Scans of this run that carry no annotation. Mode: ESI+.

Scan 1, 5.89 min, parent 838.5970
(780.556, 100); (838.609, 17); (184.073, 11)

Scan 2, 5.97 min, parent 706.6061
(184.074, 100); (185.077, 43); (186.078, 34); (688.575, 6); (187.082, 5)

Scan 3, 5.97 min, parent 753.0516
(725.556, 100); (703.574, 78); (184.074, 45); (666.480, 32); (753.056, 23); (542.497, 18); (619.484, 10); (743.462, 10); (619.458, 6); (524.309, 5); (743.492, 5); (726.542, 3); (693.449, 3); (685.561, 2)

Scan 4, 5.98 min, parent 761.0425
(761.040, 100); (703.577, 70); (184.074, 28); (524.312, 9); (632.913, 5); (597.485, 4); (682.456, 4); (478.338, 3); (520.512, 3); (502.495, 3); (462.808, 2); (185.076, 2); (731.500, 2); (186.076, 2); (685.574, 2)

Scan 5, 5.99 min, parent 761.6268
(703.576, 100); (184.074, 24); (761.619, 13)

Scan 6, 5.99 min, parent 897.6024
(703.575, 100); (897.599, 20); (184.074, 18)

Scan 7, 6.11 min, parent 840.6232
(782.568, 100); (840.619, 22); (184.073, 11)

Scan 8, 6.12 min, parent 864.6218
(806.570, 100); (864.620, 21); (184.073, 11)

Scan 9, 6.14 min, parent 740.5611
(740.552, 100); (599.503, 45); (184.074, 15); (729.587, 2); (568.517, 1)

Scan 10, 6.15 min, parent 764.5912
(706.537, 100); (623.504, 82); (184.074, 32); (339.289, 4); (337.275, 3)

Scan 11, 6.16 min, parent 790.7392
(369.353, 100); (404.390, 43); (184.073, 36); (732.556, 32); (649.525, 13); (782.567, 12); (780.554, 8); (607.470, 8); (781.561, 8); (731.469, 8); (783.569, 7); (756.564, 7); (757.557, 6); (386.382, 2); (752.569, 2)

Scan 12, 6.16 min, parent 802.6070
(744.554, 100); (743.462, 36); (619.469, 36); (184.074, 23); (219.174, 18); (780.555, 10); (220.177, 8); (781.560, 8); (597.490, 4); (785.533, 4)

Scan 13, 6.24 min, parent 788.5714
(184.074, 100); (730.594, 90); (647.504, 28); (732.563, 15); (478.332, 14); (550.328, 12); (770.500, 10); (660.417, 8); (729.482, 8); (729.583, 8); (728.568, 7); (476.322, 7); (185.078, 5); (770.568, 5); (786.061, 5); (450.303, 5); (605.498, 4); (659.929, 4); (549.484, 4); (711.445, 3); (752.581, 3); (367.195, 3); (770.615, 3); (712.285, 3); (603.545, 3)

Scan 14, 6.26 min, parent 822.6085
(822.598, 100); (764.563, 20); (184.074, 16); (819.989, 1); (763.444, 1)

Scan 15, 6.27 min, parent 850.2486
(850.252, 100); (355.071, 38); (371.103, 32); (429.087, 19); (815.216, 19); (445.124, 16); (341.018, 9); (281.055, 8); (503.107, 7); (184.074, 5); (593.142, 4); (223.063, 4); (267.000, 4); (577.129, 3); (519.145, 3); (297.086, 2); (225.041, 2); (299.060, 2); (806.550, 1); (415.049, 1); (149.044, 1); (359.034, 1); (207.031, 1)

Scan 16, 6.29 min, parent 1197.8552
(806.569, 100); (807.571, 50); (782.568, 49); (783.573, 22); (184.073, 7); (1197.848, 3)

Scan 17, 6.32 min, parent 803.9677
(782.568, 100); (783.572, 97); (184.074, 73); (784.573, 18); (758.568, 10); (185.076, 5); (745.473, 3); (621.486, 2)

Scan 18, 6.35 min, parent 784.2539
(184.073, 100); (185.076, 23); (186.077, 5); (125.000, 4)

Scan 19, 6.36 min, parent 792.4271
(783.572, 100); (784.573, 65); (782.568, 54); (184.073, 51); (758.565, 39); (759.568, 25); (760.570, 9); (785.573, 5); (185.077, 5)

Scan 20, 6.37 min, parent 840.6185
(782.568, 100); (840.616, 14); (184.073, 11)

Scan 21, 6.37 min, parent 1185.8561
(782.568, 100); (806.568, 81); (783.574, 48); (758.566, 40); (807.573, 35); (759.575, 19); (1185.847, 15); (184.073, 15); (805.543, 12); (808.581, 9); (780.553, 8); (781.562, 7); (796.572, 6); (784.569, 5); (804.562, 5); (832.604, 5); (854.567, 5); (832.578, 4); (829.570, 4); (795.602, 4); (833.587, 3); (780.513, 3); (830.543, 3); (830.569, 2)

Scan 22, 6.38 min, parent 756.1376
(184.075, 100); (737.593, 9); (734.585, 7); (185.078, 7); (753.591, 4)

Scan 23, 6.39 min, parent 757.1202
(184.074, 100); (125.000, 4); (185.072, 3); (754.527, 3); (754.569, 3); (185.082, 2); (732.583, 2)

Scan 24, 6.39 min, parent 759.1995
(184.074, 100); (185.076, 12); (125.001, 8); (756.133, 4); (86.098, 4); (757.135, 3); (496.340, 2)

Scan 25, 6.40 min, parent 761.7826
(184.074, 100); (185.077, 48); (186.078, 36); (759.136, 6); (187.081, 5); (125.000, 2)

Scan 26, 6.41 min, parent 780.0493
(759.573, 100); (758.570, 76); (184.074, 55); (760.575, 42); (185.076, 6)

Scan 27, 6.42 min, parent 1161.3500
(782.568, 100); (758.568, 99); (806.567, 23); (184.073, 10); (759.570, 9); (783.570, 6); (780.554, 6); (781.553, 6); (1161.349, 5); (804.552, 5); (805.555, 3)

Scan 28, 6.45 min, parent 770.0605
(758.568, 100); (759.572, 61); (580.539, 49); (184.073, 38); (770.064, 16); (721.477, 15); (597.486, 10); (598.488, 8); (760.579, 7); (722.487, 7); (761.574, 6); (581.538, 5); (579.534, 5); (575.499, 4); (502.331, 4); (752.542, 4); (762.588, 4); (763.585, 2); (576.502, 2)

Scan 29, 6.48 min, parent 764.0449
(623.505, 100); (184.074, 25); (579.531, 24); (186.078, 12); (185.078, 8); (599.501, 4); (187.087, 3); (623.547, 3); (313.278, 3)

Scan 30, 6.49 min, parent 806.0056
(184.074, 100); (785.586, 92); (784.584, 79); (786.593, 23); (783.572, 10); (759.574, 9); (758.573, 7); (185.077, 6); (760.576, 6); (622.490, 4); (782.570, 4); (746.480, 3)

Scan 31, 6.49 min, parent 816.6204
(758.571, 100); (816.617, 20); (184.074, 14)

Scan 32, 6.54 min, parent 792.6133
(184.073, 100); (758.568, 90); (759.571, 73); (784.583, 58); (782.566, 42); (783.570, 38); (785.587, 35); (651.527, 8); (185.077, 7); (760.568, 2)

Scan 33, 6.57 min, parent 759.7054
(184.073, 100); (185.076, 44); (757.137, 16); (125.000, 7); (497.342, 3); (86.098, 3); (496.338, 3)

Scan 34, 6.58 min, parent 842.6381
(784.585, 100); (842.635, 17); (184.073, 11)

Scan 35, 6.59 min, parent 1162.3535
(758.568, 100); (784.584, 49); (782.567, 38); (808.585, 28); (759.572, 19); (785.587, 14); (1162.352, 13); (184.073, 11); (746.571, 7); (747.573, 7); (781.557, 6); (780.548, 6); (806.565, 5); (760.577, 5); (807.559, 4); (786.590, 3); (731.606, 3); (783.574, 2); (809.583, 2)

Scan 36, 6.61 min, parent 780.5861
(758.569, 100); (759.572, 77); (184.074, 45); (721.477, 7); (597.486, 5); (185.077, 3); (760.577, 3)

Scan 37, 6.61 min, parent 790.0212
(184.074, 100); (731.604, 61); (649.522, 20); (785.596, 15); (185.077, 10); (772.577, 9); (186.074, 9); (784.584, 8); (784.608, 5); (772.605, 5); (187.082, 5); (759.578, 5); (773.605, 4); (188.082, 4); (786.620, 4); (784.558, 4); (786.598, 4); (778.581, 4); (731.656, 3); (758.563, 3); (766.567, 3)

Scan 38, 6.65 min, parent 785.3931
(184.074, 100); (185.077, 32); (783.066, 10); (125.000, 6); (86.098, 3)

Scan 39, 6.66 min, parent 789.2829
(184.073, 100); (731.604, 64); (785.587, 61); (784.591, 35); (185.077, 30); (730.486, 30); (758.570, 27); (186.078, 24); (786.587, 21); (774.594, 19); (759.566, 16); (729.490, 15); (775.593, 14); (773.596, 13); (787.586, 9); (772.588, 8); (776.595, 7); (606.488, 6); (787.069, 5); (747.505, 5); (767.577, 4); (747.579, 4); (766.583, 4); (124.999, 3); (146.979, 3); (605.497, 3); (759.608, 3); (476.819, 3); (772.553, 3); (478.329, 3); (758.594, 3); (187.077, 3); (188.082, 3); (127.002, 3)

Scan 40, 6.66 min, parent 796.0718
(184.073, 100); (784.581, 50); (766.573, 34); (785.587, 34); (796.071, 11); (747.497, 7); (623.503, 6); (790.582, 5); (748.491, 4); (786.592, 3); (185.076, 3); (624.499, 2); (601.519, 2); (781.562, 2); (787.591, 2); (124.999, 2)

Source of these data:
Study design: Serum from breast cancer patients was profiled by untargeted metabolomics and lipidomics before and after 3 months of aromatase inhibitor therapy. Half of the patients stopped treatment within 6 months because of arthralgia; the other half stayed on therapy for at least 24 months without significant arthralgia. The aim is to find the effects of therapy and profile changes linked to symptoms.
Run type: pooled QC
Method: positive mode
Dataset: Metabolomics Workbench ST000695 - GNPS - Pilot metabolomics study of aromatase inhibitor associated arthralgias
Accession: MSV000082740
